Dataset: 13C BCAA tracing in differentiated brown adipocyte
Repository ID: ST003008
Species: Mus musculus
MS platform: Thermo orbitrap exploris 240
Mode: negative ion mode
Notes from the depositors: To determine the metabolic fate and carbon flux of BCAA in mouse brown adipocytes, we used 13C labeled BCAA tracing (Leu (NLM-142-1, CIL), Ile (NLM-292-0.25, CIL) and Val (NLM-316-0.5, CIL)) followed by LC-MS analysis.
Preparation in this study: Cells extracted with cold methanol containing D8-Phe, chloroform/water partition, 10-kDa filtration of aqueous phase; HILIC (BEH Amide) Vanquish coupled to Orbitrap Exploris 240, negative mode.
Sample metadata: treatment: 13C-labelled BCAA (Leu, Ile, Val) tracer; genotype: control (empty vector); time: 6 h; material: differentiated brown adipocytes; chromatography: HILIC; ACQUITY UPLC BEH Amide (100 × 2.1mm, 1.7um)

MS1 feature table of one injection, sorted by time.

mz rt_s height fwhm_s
203.0743 426 3.1e5 4
159.0299 426 3.1e5 4
191.0197 426 2.9e5 8
177.0405 426 2.7e5 4
178.0541 426 2.3e5 3
199.0014 426 2.2e5 5
99.0087 426 1.9e5 4
324.0940 426 1.7e5 4
365.0892 426 1.7e5 3
221.0667 426 1.6e5 30
163.0248 426 1.6e5 5
269.0879 426 1.5e5 3
158.0094 426 1.5e5 5
281.0045 426 1.4e5 3
184.0285 426 1.3e5 5
125.0245 426 1.2e5 3
266.0881 426 9.4e4 3
305.9589 426 8.2e4 5
137.0356 426 8.1e4 4
403.0829 426 7.3e4 3
364.0928 426 7.1e4 3
231.0622 427 6.4e5 3
116.9286 427 3.4e5 13
303.9976 427 1.2e5 5
134.0472 427 8.0e4 15
491.0146 427 7.5e4 6
380.0588 427 7.3e4 9
168.0277 428 6.1e5 4
228.0490 428 4.3e5 4
278.9814 428 3.3e5 7
416.1406 428 1.8e5 6
361.0066 428 1.8e5 6
156.0302 428 1.2e5 6
562.0921 429 1.1e6 4
339.0691 429 5.6e5 3
103.0594 429 5.3e5 4
136.9646 429 4.1e5 9
245.9712 429 3.8e5 4
150.0593 429 3.5e5 4
359.0443 429 3.0e5 4
336.0510 429 2.6e5 4
331.0550 429 2.5e5 3
231.0236 429 1.9e5 4
78.9590 429 1.7e5 5
183.9707 429 1.5e5 4
147.0431 429 1.4e5 4
145.0143 429 1.2e5 8
361.0509 429 1.2e5 4
488.1621 429 1.1e5 4
259.9634 429 1.1e5 4
355.0432 429 1.0e5 4
96.9697 429 9.4e4 9
104.0628 429 9.4e4 4
320.0559 429 8.4e4 4
341.0759 429 8.3e4 4
244.0140 429 7.9e4 4
497.0935 430 6.7e5 3
121.0885 430 3.8e5 48
305.0451 430 3.5e5 5
367.0561 430 2.9e5 4
160.0251 430 2.5e5 7
451.1139 430 2.3e5 4
499.1001 430 2.3e5 3
98.0247 430 1.8e5 4
270.0733 430 1.1e5 4
513.0682 430 9.5e4 3
243.0622 430 8.6e4 4
247.9779 430 8.5e4 4
124.9646 430 7.2e4 4
215.9606 430 7.0e4 4
475.1115 430 6.4e5 3
207.0510 430 3.8e5 3
307.0749 430 2.6e5 3
477.1182 430 2.0e5 3
123.9021 430 2.0e5 5
321.0877 430 1.8e5 6
272.0890 430 1.7e5 3
489.0699 430 1.6e5 3
519.0756 430 1.6e5 3
406.0015 430 1.6e5 3
258.0733 430 1.5e5 3
310.0792 430 1.3e5 4
114.9363 430 1.3e5 8
635.1426 431 1.0e6 3
657.1248 431 4.1e5 3
233.0475 431 2.6e5 5
350.0400 431 1.8e5 3
679.1063 431 1.6e5 3
237.9914 431 1.5e5 9
344.0318 431 1.2e5 3
357.0119 431 9.5e4 7
116.9345 431 7.9e4 6
404.0442 431 7.5e4 3
391.0538 431 7.5e4 5
125.9004 431 7.1e4 10
112.9856 432 8.5e5 15
438.0822 432 2.1e5 6
279.0350 432 1.8e5 8
327.0018 432 1.2e5 8
289.0179 433 1.1e6 4
